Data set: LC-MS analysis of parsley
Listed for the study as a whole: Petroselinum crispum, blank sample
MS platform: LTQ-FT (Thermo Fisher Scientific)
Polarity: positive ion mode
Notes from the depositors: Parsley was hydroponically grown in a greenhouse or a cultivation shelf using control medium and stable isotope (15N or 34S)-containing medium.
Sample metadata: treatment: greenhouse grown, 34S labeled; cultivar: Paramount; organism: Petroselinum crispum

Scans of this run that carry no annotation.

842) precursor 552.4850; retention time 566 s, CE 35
506.8767, 100 | 438.8142, 28 | 524.5831, 27 | 529.5902, 25 | 437.9653, 14 | 477.8680, 10 | 437.1049, 10 | 511.0212, 10 | 522.0398, 10 | 497.0126, 9 | 455.8665, 8 | 525.1910, 7 | 205.0917, 6 | 454.5458, 6 | 542.8898, 6 | 528.3459, 5 | 537.4724, 5 | 508.7089, 5 | 487.0916, 5 | 507.6202, 5 | 465.1995, 4 | 479.1793, 4 | 483.9227, 4 | 399.0970, 3 | 466.7026, 3 | 500.8508, 3

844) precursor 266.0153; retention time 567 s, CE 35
225.0383, 100 | 242.9124, 18 | 247.1749, 5 | 180.1462, 4 | 221.9193, 4

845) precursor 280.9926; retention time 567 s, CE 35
241.9907, 100 | 259.7700, 13 | 237.1635, 7 | 265.1040, 6 | 236.2445, 3

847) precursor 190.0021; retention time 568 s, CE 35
129.9343, 100 | 169.0683, 53 | 171.1485, 35 | 177.7993, 30 | 143.0316, 24 | 161.9288, 21 | 160.8889, 18 | 172.1701, 16 | 94.9470, 11 | 159.0770, 9 | 145.9196, 9 | 156.8599, 9 | 160.0721, 9 | 148.9547, 8 | 138.9231, 8 | 133.1770, 8 | 122.9902, 6 | 131.1137, 6 | 107.8532, 5 | 141.1041, 5 | 104.1048, 4 | 158.0272, 3

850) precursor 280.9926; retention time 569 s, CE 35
241.9781, 100 | 259.9540, 14 | 237.0534, 9 | 265.2032, 5 | 239.0223, 4

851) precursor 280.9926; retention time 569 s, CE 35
241.9724, 100 | 259.7921, 20 | 237.0920, 8 | 265.1161, 7 | 255.0626, 4 | 180.2063, 3

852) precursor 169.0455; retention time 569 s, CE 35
127.8791, 100 | 145.8685, 6

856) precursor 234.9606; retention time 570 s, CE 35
217.0767, 100 | 189.0106, 64 | 179.1275, 30 | 198.0909, 13 | 190.9744, 12 | 129.8830, 11 | 206.9533, 9 | 193.0696, 7 | 84.9387, 6 | 222.8593, 6 | 104.8743, 5 | 221.1779, 5 | 136.1311, 3

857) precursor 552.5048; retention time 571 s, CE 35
506.9977, 100 | 524.8123, 48 | 439.0034, 22 | 506.1235, 13 | 528.5252, 13 | 497.0350, 10 | 438.0649, 10 | 531.2398, 5 | 523.8329, 5 | 456.9921, 4 | 416.9610, 4 | 432.0786, 4 | 447.2073, 4 | 444.9496, 3 | 542.8525, 3

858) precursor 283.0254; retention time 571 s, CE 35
241.9947, 100 | 259.9169, 11 | 237.0873, 5 | 265.1709, 4 | 259.3083, 3

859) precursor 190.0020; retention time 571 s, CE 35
129.9848, 100 | 143.1087, 39 | 132.9828, 37 | 149.0280, 33 | 143.9731, 30 | 161.0585, 26 | 177.9002, 24 | 172.0196, 22 | 156.9532, 21 | 168.8616, 20 | 167.2179, 18 | 131.1492, 17 | 157.9252, 15 | 139.0195, 9 | 147.1496, 9 | 147.9024, 6 | 162.0474, 6 | 175.1459, 5 | 146.0032, 4 | 171.1269, 4 | 100.0237, 4 | 129.0589, 4

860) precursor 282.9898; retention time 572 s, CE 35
242.0017, 100 | 265.1520, 12 | 237.0636, 11 | 259.8065, 10 | 254.9932, 8 | 180.1907, 5 | 198.9093, 4 | 236.1726, 4 | 240.9895, 4 | 223.1762, 3 | 181.1693, 3

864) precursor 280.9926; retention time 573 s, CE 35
241.9793, 100 | 237.0705, 10 | 265.1380, 7 | 259.8839, 7 | 259.2127, 5 | 180.1083, 4 | 254.9175, 3 | 238.8239, 3

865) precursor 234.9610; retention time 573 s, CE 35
217.0497, 100 | 189.0510, 46 | 179.0926, 23 | 191.2453, 10 | 207.1947, 7 | 198.1469, 7 | 214.0042, 7 | 188.0288, 6 | 193.1750, 6 | 147.0817, 6 | 221.0247, 5 | 224.8331, 5 | 109.1353, 4

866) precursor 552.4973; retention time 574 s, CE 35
506.9521, 100 | 524.8074, 64 | 438.9977, 24 | 437.8704, 11 | 533.9710, 9 | 511.0967, 8 | 530.7850, 6 | 444.8048, 6 | 547.9680, 6 | 198.9708, 6 | 508.8384, 5 | 479.0684, 5 | 505.8766, 4 | 477.8825, 4 | 523.7125, 4 | 460.7839, 4 | 443.2941, 4 | 538.0095, 3 | 528.9348, 3 | 540.8427, 3

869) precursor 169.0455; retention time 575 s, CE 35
127.9162, 100 | 145.8818, 5

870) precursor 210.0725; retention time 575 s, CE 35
169.0679, 100 | 193.1120, 34 | 192.0490, 13 | 181.9695, 11 | 186.9332, 9 | 166.0496, 8 | 164.0152, 8 | 167.8636, 7 | 186.1821, 6 | 150.1297, 4 | 201.8001, 4 | 188.1636, 4 | 152.9023, 3 | 198.1908, 3

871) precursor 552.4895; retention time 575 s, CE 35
506.9146, 100 | 524.8622, 60 | 439.1198, 16 | 523.8204, 12 | 438.2814, 9 | 422.9664, 9 | 496.2518, 7 | 526.9398, 5 | 483.0344, 5 | 542.8370, 4 | 451.0284, 4 | 350.4216, 4 | 198.8563, 3 | 530.7025, 3 | 531.7151, 3

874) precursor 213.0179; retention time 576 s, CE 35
167.0108, 100 | 182.9396, 60 | 195.1051, 57 | 184.9222, 45 | 192.0298, 31 | 148.9514, 20 | 172.0154, 17 | 193.9062, 17 | 154.1468, 16 | 169.8587, 16 | 155.0357, 15 | 164.8335, 13 | 170.9574, 12 | 124.8830, 12 | 87.9272, 11 | 98.8977, 8 | 157.1363, 7 | 96.9266, 6 | 151.1370, 4 | 127.1132, 4 | 85.0932, 4 | 111.0385, 3

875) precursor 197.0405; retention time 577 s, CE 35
153.0044, 100 | 104.9679, 52 | 119.0262, 40 | 178.9613, 28 | 84.9825, 26 | 151.0314, 18 | 168.8792, 17 | 156.1296, 14 | 187.2179, 14 | 154.9733, 14 | 154.0076, 9 | 173.1474, 9 | 138.1466, 9 | 193.9721, 7 | 174.0322, 6 | 136.9857, 5 | 123.0943, 4 | 151.8831, 3 | 124.9344, 3

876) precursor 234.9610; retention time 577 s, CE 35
217.1597, 100 | 189.0619, 62 | 179.1218, 22 | 198.1585, 7 | 216.1497, 7 | 198.9533, 7 | 219.2760, 6 | 227.0565, 6 | 206.0359, 6 | 146.9859, 5 | 190.8250, 5 | 136.1807, 5 | 122.0621, 5 | 213.8346, 5 | 230.0376, 4 | 206.9961, 4 | 88.0286, 3 | 152.9092, 3

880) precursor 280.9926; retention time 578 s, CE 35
265.0495, 100 | 235.1939, 80 | 252.9868, 54 | 240.0783, 51 | 236.9764, 35 | 206.9129, 30 | 183.0572, 30 | 164.9706, 29 | 128.0429, 26 | 219.2411, 21 | 271.1425, 18 | 196.0118, 15 | 222.9591, 15 | 223.9413, 14 | 266.9251, 14 | 167.0351, 12 | 221.2648, 11 | 255.0262, 10 | 254.1774, 9 | 195.0346, 9 | 181.0826, 9 | 105.0143, 8 | 163.0364, 8 | 248.9835, 8 | 172.0278, 7 | 225.2258, 7 | 197.1909, 7 | 151.1750, 7 | 222.0168, 7 | 217.1391, 6 | 193.0597, 6 | 119.1554, 6 | 156.8712, 5 | 198.8979, 5 | 229.1685, 4 | 133.1071, 4

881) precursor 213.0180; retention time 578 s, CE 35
166.9612, 100 | 183.0481, 93 | 195.0690, 90 | 192.0648, 53 | 185.0123, 48 | 168.9177, 40 | 169.8322, 28 | 204.1068, 25 | 170.8348, 22 | 185.8771, 21 | 171.9933, 19 | 165.1205, 11 | 153.0204, 10 | 155.0284, 9 | 97.9493, 9 | 141.0745, 8 | 84.9162, 7 | 143.9735, 6 | 129.1196, 6 | 203.1638, 6 | 183.8915, 5 | 98.9906, 4 | 126.8473, 4 | 137.0434, 4 | 154.0798, 3 | 187.0594, 3 | 138.9516, 3

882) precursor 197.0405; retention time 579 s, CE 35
152.9946, 100 | 104.9720, 82 | 169.0503, 53 | 185.1787, 45 | 179.0706, 42 | 118.9845, 32 | 155.8553, 32 | 176.2150, 31 | 151.1162, 26 | 84.9029, 25 | 177.0259, 19 | 173.8406, 13 | 125.0700, 9 | 139.1230, 7 | 153.9407, 7 | 175.1162, 6 | 167.0906, 6 | 152.0336, 5 | 168.0031, 4 | 188.1633, 4 | 186.8298, 4 | 111.0109, 3 | 133.0434, 3

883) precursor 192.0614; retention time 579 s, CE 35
150.8800, 100 | 171.1166, 92 | 179.8004, 45 | 118.8921, 43 | 149.8582, 36 | 168.8919, 23 | 173.9269, 20 | 163.0602, 13 | 147.9921, 12 | 106.9192, 8 | 173.1435, 8 | 148.9039, 8 | 115.8939, 7 | 120.9276, 7 | 177.0363, 6 | 156.1263, 6 | 161.0264, 6

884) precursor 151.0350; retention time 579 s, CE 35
109.8554, 100 | 127.8609, 4

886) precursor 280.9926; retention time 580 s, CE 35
235.0282, 100 | 252.8148, 99 | 265.0464, 74 | 237.1812, 56 | 270.9628, 50 | 239.2697, 32 | 263.0458, 32 | 249.1964, 32 | 251.1191, 30 | 239.9058, 21 | 165.0480, 17 | 191.1547, 14 | 197.2085, 12 | 194.0320, 10 | 221.1049, 10 | 277.9780, 9 | 225.2111, 8 | 207.0291, 8 | 272.0712, 8 | 255.0273, 7 | 229.0278, 7 | 237.8076, 7 | 224.1188, 6 | 223.1677, 6 | 268.7054, 6 | 182.9676, 6 | 171.0154, 5 | 87.9552, 5 | 143.0370, 5 | 256.2696, 5 | 279.0286, 4 | 147.8554, 4 | 226.0233, 4

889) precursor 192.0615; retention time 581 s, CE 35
170.9777, 100 | 150.8877, 49 | 156.1011, 23 | 179.7963, 22 | 164.1380, 18 | 145.9163, 18 | 118.9956, 14 | 162.0849, 11 | 183.1463, 10 | 174.0455, 8 | 172.9528, 7 | 148.1247, 7 | 59.9725, 6 | 135.0140, 5 | 150.0092, 4 | 144.9132, 3 | 183.9255, 3

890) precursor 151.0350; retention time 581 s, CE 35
109.9226, 100 | 127.7904, 4

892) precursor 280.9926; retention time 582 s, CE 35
265.0576, 100 | 252.8410, 92 | 237.0276, 81 | 235.0918, 45 | 263.1176, 42 | 240.1636, 37 | 255.0143, 28 | 272.9551, 25 | 233.9987, 20 | 272.0104, 19 | 165.0160, 17 | 250.8963, 15 | 270.7934, 10 | 189.0767, 10 | 205.2069, 9 | 262.1486, 7 | 254.1938, 7 | 226.1028, 7 | 222.7604, 6 | 279.2618, 6 | 276.0424, 6 | 183.0901, 6 | 128.0838, 4 | 236.2248, 4 | 137.0950, 4 | 212.8688, 4 | 223.9042, 4 | 191.1311, 4 | 120.8808, 4 | 266.9451, 4 | 152.1652, 4 | 231.0503, 4 | 232.9137, 4 | 171.0003, 3 | 193.0207, 3

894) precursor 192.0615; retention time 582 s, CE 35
171.0369, 100 | 156.1476, 71 | 150.9048, 56 | 179.1720, 40 | 183.0900, 30 | 162.8922, 28 | 180.0560, 28 | 164.1103, 27 | 174.0324, 22 | 146.1250, 22 | 149.9354, 20 | 119.0075, 19 | 168.2158, 15 | 120.1171, 13 | 132.9805, 12 | 147.9389, 11 | 129.9963, 10 | 168.9745, 10 | 133.9238, 9 | 148.9865, 8 | 120.9896, 5

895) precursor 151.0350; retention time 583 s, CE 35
109.8878, 100 | 127.8870, 4

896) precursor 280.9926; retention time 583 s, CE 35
240.8915, 100 | 236.0122, 29 | 180.1745, 18 | 238.0015, 15 | 254.0390, 14 | 264.1576, 13 | 263.2908, 10 | 222.9471, 8 | 238.9460, 7 | 199.0358, 5 | 265.0548, 5 | 258.7758, 5 | 266.0374, 4 | 273.1152, 4 | 205.1900, 4 | 169.8823, 3

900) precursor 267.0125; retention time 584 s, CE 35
225.8803, 100 | 220.9510, 5

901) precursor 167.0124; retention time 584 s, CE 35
125.8579, 100

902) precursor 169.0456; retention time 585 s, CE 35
127.8711, 100 | 145.8630, 6

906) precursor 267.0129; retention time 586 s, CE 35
225.9559, 100 | 243.7642, 26 | 225.1763, 19 | 221.1293, 16 | 180.1503, 10 | 249.1727, 9 | 223.1022, 8 | 181.1370, 6 | 210.9634, 4 | 238.9684, 3 | 223.9267, 3

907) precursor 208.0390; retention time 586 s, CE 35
166.9370, 100 | 131.0484, 35 | 187.0396, 26 | 184.9412, 20 | 164.0960, 16 | 161.9639, 14 | 195.9310, 14 | 190.1805, 12 | 151.9478, 6 | 178.1291, 6 | 132.1613, 5 | 179.9699, 4 | 148.9627, 4 | 177.0645, 4 | 117.1346, 3

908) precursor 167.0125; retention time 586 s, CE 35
125.8123, 100

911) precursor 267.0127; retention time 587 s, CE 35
225.9117, 100 | 243.8406, 21 | 221.1470, 9 | 238.9832, 6 | 180.1584, 6 | 251.0330, 5 | 237.8429, 4
